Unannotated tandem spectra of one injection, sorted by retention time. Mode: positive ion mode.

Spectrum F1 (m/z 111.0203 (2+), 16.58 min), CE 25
mz_array <- c(87.0041, 90.9477, 96.0093, 97.0095, 98.5120, 99.5121, 106.0148, 108.5175, 111.0202, 113.9636, 115.9640, 131.9742, 133.9746, 154.9901)
intensity_array <- c(1000, 91, 523, 487, 800, 131, 135, 263, 91, 791, 202, 607, 121, 178)

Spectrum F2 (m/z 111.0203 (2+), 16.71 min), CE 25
mz_array <- c(69.0448, 77.9988, 87.0041, 87.5056, 88.0042, 89.5068, 90.9477, 97.0095, 98.5119, 99.5122, 113.9636, 115.9640, 131.9742, 133.9745)
intensity_array <- c(56, 295, 1000, 61, 422, 102, 75, 133, 261, 159, 759, 194, 296, 98)

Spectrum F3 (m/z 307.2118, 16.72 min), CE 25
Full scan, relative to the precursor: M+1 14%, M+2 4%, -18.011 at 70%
mz_array <- c(76.8910, 113.9273, 153.0033, 155.0187, 171.0139, 172.0132, 177.9479, 202.0777, 221.1024, 223.1183, 239.1127, 240.1139, 289.2017, 307.2120)
intensity_array <- c(58, 62, 336, 227, 1000, 95, 54, 191, 219, 131, 395, 62, 156, 617)

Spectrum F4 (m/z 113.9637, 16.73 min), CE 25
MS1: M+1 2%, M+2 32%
mz_array <- c(68.0496, 69.0700, 71.0291, 72.0807, 79.0543, 80.0344, 86.0601, 89.0963, 90.9477, 91.0013, 91.0575, 94.0451, 96.0809, 99.0057)
intensity_array <- c(633, 968, 520, 383, 504, 957, 1000, 268, 514, 411, 470, 461, 689, 351)

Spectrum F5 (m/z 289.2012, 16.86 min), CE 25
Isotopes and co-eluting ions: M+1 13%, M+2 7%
mz_array <- c(57.0699, 127.9918, 143.9866, 146.0023, 150.9299, 150.9365, 171.0135, 173.9971, 192.0079, 202.0777, 210.0185, 215.0244, 246.0549, 249.8599)
intensity_array <- c(130, 397, 141, 1000, 168, 153, 143, 183, 934, 372, 376, 128, 414, 118)

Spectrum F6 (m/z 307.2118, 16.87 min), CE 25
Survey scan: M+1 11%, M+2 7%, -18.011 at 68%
mz_array <- c(150.9292, 150.9399, 153.0034, 155.0188, 171.0139, 172.0136, 202.0777, 221.1023, 223.1177, 239.1128, 240.1141, 263.0938, 289.2014, 307.2120)
intensity_array <- c(75, 49, 232, 168, 1000, 46, 143, 184, 118, 419, 66, 58, 205, 443)

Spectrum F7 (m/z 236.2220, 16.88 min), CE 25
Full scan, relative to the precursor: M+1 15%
mz_array <- c(67.0967, 76.0409, 138.0662, 166.0904, 172.9774, 192.0765, 195.0875, 200.7835, 202.0777)
intensity_array <- c(111, 107, 152, 110, 184, 118, 1000, 117, 384)

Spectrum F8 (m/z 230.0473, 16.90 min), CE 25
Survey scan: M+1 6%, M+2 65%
mz_array <- c(72.9372, 90.9478, 114.9714, 121.9727, 130.9790, 144.0650, 146.9738, 148.9894, 150.9364, 187.0054, 189.0204, 202.0777, 207.0314, 230.0477)
intensity_array <- c(101, 111, 86, 91, 1000, 262, 229, 703, 73, 112, 199, 183, 549, 86)

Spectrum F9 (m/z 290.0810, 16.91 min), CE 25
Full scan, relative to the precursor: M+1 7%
mz_array <- c(127.9918, 130.9791, 146.0023, 146.9738, 150.9364, 185.0258, 187.0414, 192.0079, 202.0777, 205.0522, 210.0175, 245.0836, 246.0873, 263.0942)
intensity_array <- c(118, 156, 313, 193, 149, 389, 222, 221, 242, 138, 100, 656, 120, 1000)

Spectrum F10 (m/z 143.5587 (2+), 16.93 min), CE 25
mz_array <- c(70.0652, 84.0444, 85.0283, 88.0232, 97.0077, 98.0600, 98.0965, 99.5311, 100.0757, 102.0549, 102.0912, 120.0235, 202.0383, 202.0777)
intensity_array <- c(234, 162, 93, 508, 112, 1000, 99, 326, 119, 154, 526, 516, 116, 169)

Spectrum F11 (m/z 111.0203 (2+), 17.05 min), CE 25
mz_array <- c(87.0041, 90.9477, 96.0093, 97.0095, 98.5120, 99.5122, 106.0148, 108.5175, 111.0202, 113.9636, 115.9640, 131.9742, 133.9745, 154.9902)
intensity_array <- c(1000, 90, 570, 559, 932, 193, 128, 267, 145, 760, 209, 633, 135, 169)

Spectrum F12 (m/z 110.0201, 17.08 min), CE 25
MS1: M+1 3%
mz_array <- c(68.9935, 69.0448, 72.9371, 74.9976, 77.9988, 86.0063, 87.0040, 90.9477, 96.0093, 98.0135, 99.9480, 110.0199)
intensity_array <- c(10, 55, 69, 25, 280, 30, 1000, 104, 55, 15, 12, 11)

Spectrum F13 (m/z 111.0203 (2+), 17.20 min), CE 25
mz_array <- c(77.9988, 87.0041, 88.0042, 89.5067, 90.9477, 96.0093, 97.0095, 98.5120, 99.5121, 113.9636, 115.9640, 116.9718, 131.9742, 133.9746)
intensity_array <- c(328, 1000, 449, 100, 61, 50, 116, 235, 153, 722, 187, 55, 274, 61)

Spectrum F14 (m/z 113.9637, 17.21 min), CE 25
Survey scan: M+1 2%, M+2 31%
mz_array <- c(51.0188, 54.0473, 68.0496, 69.0699, 71.0293, 79.0543, 80.0345, 86.0600, 91.0012, 96.0808, 97.0649, 101.0236)
intensity_array <- c(319, 303, 552, 1000, 460, 923, 775, 918, 729, 856, 327, 262)

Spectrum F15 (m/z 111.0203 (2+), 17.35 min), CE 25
mz_array <- c(87.0041, 90.9477, 96.0093, 97.0095, 98.5120, 99.5122, 106.0148, 108.5175, 111.0203, 113.9636, 115.9640, 131.9742, 133.9746, 154.9902)
intensity_array <- c(1000, 84, 490, 499, 875, 156, 131, 265, 111, 719, 231, 600, 139, 188)

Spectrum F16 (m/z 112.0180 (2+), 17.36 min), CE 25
mz_array <- c(88.0043, 88.5031, 88.5059, 89.0020, 97.0095, 98.0071, 99.5122, 100.5098, 115.9640, 116.9718, 117.9593, 133.9745, 135.9701, 202.0777)
intensity_array <- c(1000, 154, 75, 646, 347, 249, 424, 272, 513, 168, 371, 204, 160, 107)

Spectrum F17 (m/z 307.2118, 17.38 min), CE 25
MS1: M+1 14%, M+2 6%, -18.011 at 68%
mz_array <- c(137.9884, 139.9483, 155.0103, 155.0189, 157.1078, 171.0140, 172.0135, 194.0303, 202.0777, 223.1175, 239.1128, 240.1147, 300.7523, 307.2120)
intensity_array <- c(62, 65, 115, 143, 76, 1000, 127, 100, 200, 105, 504, 62, 65, 656)

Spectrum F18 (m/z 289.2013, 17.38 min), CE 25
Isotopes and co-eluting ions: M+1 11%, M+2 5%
mz_array <- c(144.0073, 150.9329, 150.9434, 202.0777, 246.7471)
intensity_array <- c(339, 518, 309, 1000, 361)

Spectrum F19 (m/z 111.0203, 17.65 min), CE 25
mz_array <- c(55.0542, 69.0448, 72.9371, 77.9987, 87.0040, 88.0042, 90.9477, 96.0093, 97.0095, 99.0135, 100.0111, 106.0147, 108.9582, 111.0202)
intensity_array <- c(20, 103, 78, 22, 1000, 59, 197, 546, 562, 58, 53, 121, 75, 132)

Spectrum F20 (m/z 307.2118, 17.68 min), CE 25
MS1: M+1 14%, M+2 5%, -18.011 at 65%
mz_array <- c(137.0082, 150.9356, 153.0034, 155.0190, 171.0139, 172.0136, 202.0777, 221.1021, 223.1180, 232.9132, 239.1129, 267.0015, 289.2018, 307.2122)
intensity_array <- c(77, 68, 294, 219, 1000, 89, 196, 249, 103, 64, 355, 90, 203, 409)

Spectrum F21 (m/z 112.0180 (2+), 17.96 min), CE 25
mz_array <- c(88.0043, 88.5032, 89.0020, 97.0095, 98.0072, 99.5122, 100.5099, 115.9640, 116.9718, 117.9594, 133.9745, 135.9700, 173.5460, 202.0777)
intensity_array <- c(1000, 201, 779, 276, 210, 390, 215, 445, 136, 325, 166, 125, 106, 102)

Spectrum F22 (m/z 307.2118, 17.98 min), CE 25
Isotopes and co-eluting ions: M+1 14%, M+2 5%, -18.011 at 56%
mz_array <- c(61.9799, 70.0790, 150.9363, 153.0035, 155.0184, 171.0140, 172.0133, 195.0160, 202.0777, 221.1022, 223.1179, 239.1129, 289.2014, 307.2121)
intensity_array <- c(76, 67, 70, 435, 191, 1000, 71, 76, 220, 252, 128, 437, 227, 487)

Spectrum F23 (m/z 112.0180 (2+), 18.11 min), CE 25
mz_array <- c(88.0043, 88.5031, 89.0020, 97.0094, 98.0072, 99.5122, 100.5099, 115.9640, 116.9718, 117.9594, 118.9672, 133.9746, 135.9699, 202.0777)
intensity_array <- c(1000, 217, 753, 290, 247, 302, 233, 411, 129, 274, 112, 220, 163, 87)

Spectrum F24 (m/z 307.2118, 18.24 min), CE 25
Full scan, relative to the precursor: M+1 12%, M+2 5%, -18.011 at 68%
mz_array <- c(68.9779, 155.0190, 171.0139, 172.0139, 186.9977, 194.0302, 202.0777, 221.2493, 227.1261, 239.1133, 262.1284, 307.2121)
intensity_array <- c(61, 195, 1000, 84, 69, 163, 220, 69, 82, 426, 89, 623)

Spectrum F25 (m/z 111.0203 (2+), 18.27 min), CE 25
mz_array <- c(69.0448, 87.0040, 96.0093, 97.0095, 98.5120, 99.5122, 106.0147, 108.5175, 111.0202, 113.9636, 115.9640, 131.9742, 133.9745, 154.9902)
intensity_array <- c(111, 1000, 562, 598, 907, 158, 122, 298, 147, 709, 212, 610, 140, 232)

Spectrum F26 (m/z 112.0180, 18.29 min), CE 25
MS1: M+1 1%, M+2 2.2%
mz_array <- c(78.9990, 88.0043, 89.0020, 97.0095, 98.0073, 98.9610, 100.0109)
intensity_array <- c(42, 1000, 984, 385, 202, 43, 96)

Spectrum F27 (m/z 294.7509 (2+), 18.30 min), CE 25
mz_array <- c(92.8054, 95.0858, 109.1011, 150.9313, 150.9381, 159.0538, 181.4077, 202.0777, 220.1295, 225.2679, 238.1401, 253.6248, 263.3750, 281.2916)
intensity_array <- c(335, 382, 345, 391, 495, 386, 347, 1000, 986, 329, 711, 320, 388, 355)

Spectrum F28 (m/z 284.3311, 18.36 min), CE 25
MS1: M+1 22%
mz_array <- c(56.8929, 60.0810, 66.9278, 94.9883, 109.1012, 150.0557, 202.0777, 239.0057, 239.1492, 244.0112, 284.3310)
intensity_array <- c(6, 12, 6, 6, 7, 6, 20, 12, 12, 8, 1000)

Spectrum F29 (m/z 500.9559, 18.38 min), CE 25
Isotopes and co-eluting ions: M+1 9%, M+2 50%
mz_array <- c(71.9467, 171.0137, 173.0110, 202.0777, 232.8911, 477.3994)
intensity_array <- c(255, 444, 604, 1000, 285, 565)

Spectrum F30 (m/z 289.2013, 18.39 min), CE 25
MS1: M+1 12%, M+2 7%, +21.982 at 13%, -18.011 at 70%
mz_array <- c(57.0699, 71.0856, 97.0648, 109.0647, 167.1838, 195.1512, 202.0777, 227.2004, 234.1594, 247.2864, 254.2766)
intensity_array <- c(364, 365, 438, 401, 287, 286, 1000, 349, 320, 262, 284)

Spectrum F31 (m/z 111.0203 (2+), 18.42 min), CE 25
mz_array <- c(69.0448, 77.9988, 87.0041, 87.5056, 88.0042, 89.5068, 90.9477, 97.0095, 98.5120, 99.5122, 113.9636, 115.9640, 131.9742, 133.9745)
intensity_array <- c(80, 335, 1000, 82, 537, 125, 77, 148, 282, 242, 718, 245, 314, 92)

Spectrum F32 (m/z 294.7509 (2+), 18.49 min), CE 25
mz_array <- c(81.0698, 95.0854, 109.1012, 115.3553, 117.4164, 173.5479, 183.5298, 202.0777, 213.2125, 220.1292, 221.1132, 221.1331, 238.1399, 277.1790)
intensity_array <- c(101, 186, 206, 103, 109, 162, 100, 363, 95, 939, 177, 107, 1000, 116)

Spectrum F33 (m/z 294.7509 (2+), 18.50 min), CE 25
mz_array <- c(85.1014, 90.1835, 109.1009, 123.1170, 123.6503, 173.5420, 173.5495, 202.0777, 220.1292, 221.1134, 221.3076, 238.1398, 366.8978, 471.6081)
intensity_array <- c(74, 74, 196, 91, 86, 106, 84, 245, 869, 82, 76, 1000, 85, 90)

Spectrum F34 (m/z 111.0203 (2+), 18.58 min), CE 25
mz_array <- c(69.0448, 77.9988, 87.0041, 88.0042, 88.5032, 89.5068, 90.9477, 97.0095, 98.5120, 99.5122, 113.9636, 115.9639, 131.9742, 133.9746)
intensity_array <- c(90, 324, 1000, 574, 54, 93, 69, 172, 297, 218, 747, 226, 302, 83)

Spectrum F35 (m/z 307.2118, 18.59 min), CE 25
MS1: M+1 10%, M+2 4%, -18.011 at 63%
mz_array <- c(133.0919, 150.9380, 153.0032, 155.0189, 171.0139, 202.0777, 220.2593, 221.1022, 223.1178, 239.1129, 289.2004, 293.3537, 307.2118)
intensity_array <- c(85, 80, 204, 248, 1000, 234, 68, 192, 90, 415, 163, 76, 374)

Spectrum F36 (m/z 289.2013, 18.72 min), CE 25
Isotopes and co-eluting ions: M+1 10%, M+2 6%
mz_array <- c(57.0698, 111.9973, 150.9364, 158.9568, 173.1200, 181.2183, 202.0777)
intensity_array <- c(316, 263, 461, 304, 309, 291, 1000)

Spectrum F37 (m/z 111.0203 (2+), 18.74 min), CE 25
mz_array <- c(69.0448, 77.9988, 87.0041, 88.0042, 88.5031, 89.5067, 97.0095, 98.5120, 99.5121, 113.9636, 115.9640, 116.9718, 131.9742, 133.9745)
intensity_array <- c(88, 270, 1000, 445, 65, 99, 124, 221, 192, 627, 188, 58, 234, 75)

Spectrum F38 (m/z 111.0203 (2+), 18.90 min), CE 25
mz_array <- c(69.0448, 77.9988, 87.0041, 88.0043, 89.5068, 90.9477, 97.0095, 98.5120, 99.5122, 113.9636, 115.9640, 116.9718, 131.9742, 133.9746)
intensity_array <- c(102, 344, 1000, 626, 119, 61, 132, 276, 216, 730, 253, 64, 269, 117)

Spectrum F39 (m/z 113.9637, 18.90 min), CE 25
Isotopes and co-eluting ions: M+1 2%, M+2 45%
mz_array <- c(55.0543, 55.9035, 69.0699, 71.0291, 72.0808, 79.0544, 80.0345, 83.9199, 86.0601, 91.0013, 94.0450, 96.0807, 97.0649)
intensity_array <- c(351, 316, 842, 381, 402, 751, 664, 315, 1000, 596, 323, 534, 295)

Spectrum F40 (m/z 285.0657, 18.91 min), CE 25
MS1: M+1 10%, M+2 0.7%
mz_array <- c(62.0086, 118.9671, 148.0643, 151.0232, 159.9695, 176.9848, 179.0012, 188.0125, 202.0777, 239.1489, 244.0112, 254.2310, 262.0744)
intensity_array <- c(185, 262, 185, 200, 391, 227, 263, 299, 644, 199, 405, 224, 1000)

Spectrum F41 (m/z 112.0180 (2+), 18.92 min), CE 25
mz_array <- c(88.0043, 88.5032, 89.0020, 97.0095, 98.0073, 99.5122, 100.5099, 115.9640, 116.9717, 117.9594, 118.9676, 133.9745, 135.9700, 202.0777)
intensity_array <- c(1000, 207, 754, 262, 223, 350, 204, 503, 170, 378, 86, 193, 147, 120)

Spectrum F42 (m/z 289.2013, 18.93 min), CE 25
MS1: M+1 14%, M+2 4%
mz_array <- c(57.0700, 71.0855, 90.9297, 133.0993, 150.9351, 180.8637, 202.0777, 227.2013)
intensity_array <- c(390, 325, 318, 262, 556, 330, 1000, 367)

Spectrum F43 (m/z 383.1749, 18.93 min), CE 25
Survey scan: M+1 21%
mz_array <- c(97.1068, 159.9818, 170.0023, 188.0127, 191.9478, 198.0335, 202.0777, 211.0290, 216.0442, 232.1375, 276.0635, 292.2480)
intensity_array <- c(298, 448, 312, 1000, 283, 578, 988, 362, 1000, 301, 305, 289)

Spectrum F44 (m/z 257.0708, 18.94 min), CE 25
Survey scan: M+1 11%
mz_array <- c(62.9902, 70.9455, 89.0599, 94.0517, 107.0078, 113.9722, 120.1463, 182.0960, 188.7904, 202.0777, 211.8695, 215.9778, 228.1024)
intensity_array <- c(266, 284, 428, 240, 259, 274, 328, 275, 302, 1000, 360, 650, 338)

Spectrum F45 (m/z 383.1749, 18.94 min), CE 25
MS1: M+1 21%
mz_array <- c(78.1131, 89.0597, 127.1118, 150.9349, 159.9819, 163.9058, 188.0129, 198.0339, 202.0777, 266.7548, 276.9845)
intensity_array <- c(311, 365, 363, 415, 443, 288, 393, 433, 1000, 351, 448)

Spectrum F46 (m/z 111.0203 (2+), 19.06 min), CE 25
mz_array <- c(69.0448, 87.0041, 96.0093, 97.0095, 98.5120, 99.5122, 106.0149, 108.5175, 111.0202, 113.9636, 115.9640, 131.9742, 133.9746, 154.9902)
intensity_array <- c(118, 1000, 540, 587, 867, 219, 150, 401, 217, 794, 266, 653, 178, 222)

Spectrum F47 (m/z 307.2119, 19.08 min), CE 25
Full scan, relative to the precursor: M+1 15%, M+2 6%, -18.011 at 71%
mz_array <- c(105.9165, 155.0189, 163.0388, 171.0139, 172.0138, 194.0302, 202.0777, 239.1130, 240.1155, 262.1293, 307.2121)
intensity_array <- c(61, 175, 108, 1000, 64, 152, 188, 476, 67, 92, 428)

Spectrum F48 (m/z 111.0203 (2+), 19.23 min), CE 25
mz_array <- c(69.0448, 87.0041, 96.0093, 97.0095, 98.5120, 99.5122, 106.0148, 108.5175, 111.0202, 113.9636, 115.9640, 131.9742, 133.9745, 154.9902)
intensity_array <- c(134, 1000, 447, 566, 995, 195, 183, 396, 175, 863, 330, 660, 205, 242)

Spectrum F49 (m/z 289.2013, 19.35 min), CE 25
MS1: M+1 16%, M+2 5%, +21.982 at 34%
mz_array <- c(71.0857, 80.0287, 137.0194, 150.9379, 161.1210, 200.8598, 202.0777, 227.2007, 281.1599)
intensity_array <- c(339, 287, 270, 406, 305, 346, 1000, 654, 325)

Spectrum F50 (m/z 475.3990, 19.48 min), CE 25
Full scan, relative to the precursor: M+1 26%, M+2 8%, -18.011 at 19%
mz_array <- c(89.0600, 153.0033, 155.0191, 171.0139, 172.0137, 202.0777, 221.1024, 223.1176, 239.1132, 391.3064, 434.3005, 457.3912, 459.2808, 475.4006)
intensity_array <- c(74, 196, 133, 929, 55, 108, 144, 87, 293, 164, 49, 131, 80, 1000)

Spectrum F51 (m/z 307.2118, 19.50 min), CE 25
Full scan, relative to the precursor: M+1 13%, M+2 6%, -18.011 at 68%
mz_array <- c(153.0033, 155.0190, 171.0139, 172.0135, 202.0777, 220.9064, 221.1025, 223.1179, 236.9784, 239.1131, 240.1361, 277.9313, 289.2018, 307.2121)
intensity_array <- c(339, 253, 1000, 107, 310, 114, 240, 132, 94, 545, 95, 91, 289, 617)

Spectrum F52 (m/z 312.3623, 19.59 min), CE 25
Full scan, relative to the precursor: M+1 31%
mz_array <- c(64.9240, 91.0544, 149.0232, 202.0777, 209.1171, 210.1204, 237.1121, 238.1154, 312.3623)
intensity_array <- c(13, 165, 111, 51, 78, 62, 65, 48, 1000)

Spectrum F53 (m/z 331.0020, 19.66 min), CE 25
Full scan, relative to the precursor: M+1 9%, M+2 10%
mz_array <- c(98.9842, 155.0190, 171.0139, 172.0138, 174.9921, 176.9892, 194.0300, 223.1179, 239.1129, 240.1140, 252.9971, 254.9942, 307.2117, 308.2141)
intensity_array <- c(1000, 90, 580, 66, 85, 194, 99, 42, 273, 50, 67, 43, 292, 88)

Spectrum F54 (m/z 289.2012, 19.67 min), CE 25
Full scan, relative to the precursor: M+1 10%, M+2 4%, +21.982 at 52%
mz_array <- c(79.0398, 83.0621, 93.8606, 173.1306, 202.0777, 227.1999, 241.9686)
intensity_array <- c(325, 278, 284, 289, 1000, 443, 321)

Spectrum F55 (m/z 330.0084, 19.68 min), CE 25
mz_array <- c(98.9842, 100.9883, 153.0033, 155.0190, 171.0139, 174.9921, 176.9891, 221.1023, 223.1180, 239.1128, 252.9973, 254.9942, 289.2014, 307.2119)
intensity_array <- c(1000, 14, 67, 41, 202, 148, 139, 59, 29, 99, 79, 14, 51, 126)

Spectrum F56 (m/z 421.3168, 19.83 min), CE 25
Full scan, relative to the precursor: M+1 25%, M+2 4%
mz_array <- c(202.0777, 293.1861, 302.1861, 376.2595, 377.2626, 378.2653, 421.3173)
intensity_array <- c(13, 15, 22, 1000, 664, 68, 138)

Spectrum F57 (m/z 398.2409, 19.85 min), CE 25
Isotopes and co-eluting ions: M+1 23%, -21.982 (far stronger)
mz_array <- c(398.1785, 398.2408, 398.3031)
intensity_array <- c(6, 1000, 6)

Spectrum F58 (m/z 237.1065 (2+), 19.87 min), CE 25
mz_array <- c(161.8323, 172.9774, 173.5484, 195.0877, 195.9936, 202.0777, 217.4865, 224.5994, 228.1207, 229.6428, 290.2261, 309.8617, 364.1332, 376.9348)
intensity_array <- c(251, 827, 1000, 832, 486, 724, 232, 343, 309, 245, 264, 259, 328, 245)

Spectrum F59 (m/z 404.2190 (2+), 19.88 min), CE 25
mz_array <- c(173.5458, 202.0777, 293.1859, 302.1868, 376.2595, 377.2627, 404.2208, 430.1797, 431.1819, 432.1792, 433.1822, 434.1749, 448.1896, 450.1903)
intensity_array <- c(31, 44, 21, 53, 1000, 143, 231, 27, 28, 841, 162, 204, 21, 43)

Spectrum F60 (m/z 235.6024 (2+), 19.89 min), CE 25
mz_array <- c(79.2360, 106.7996, 170.9498, 173.5437, 179.1068, 195.0877, 202.0777, 215.0948, 215.5931, 224.1000, 224.5994, 225.0992, 363.1353, 364.1332)
intensity_array <- c(84, 88, 90, 118, 135, 1000, 219, 261, 231, 539, 479, 95, 161, 265)

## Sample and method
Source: Homo sapiens
Acquired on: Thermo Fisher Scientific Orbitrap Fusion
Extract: methanol
Clinical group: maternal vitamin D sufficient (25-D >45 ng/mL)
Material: breast milk
Run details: chromatography: Reversed phase; Phenomenex Luna C18 (100 mm x 1 mm, 3-micron, 100 angstrom Pore); vitamin d status: High; sample source: Maternal Breast Milk MS Ionization
Dataset: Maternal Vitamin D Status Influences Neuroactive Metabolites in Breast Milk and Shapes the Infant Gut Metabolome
